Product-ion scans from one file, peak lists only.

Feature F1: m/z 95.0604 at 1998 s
mz: 67.042; 68.049; 95.060
I: 7; 18; 999
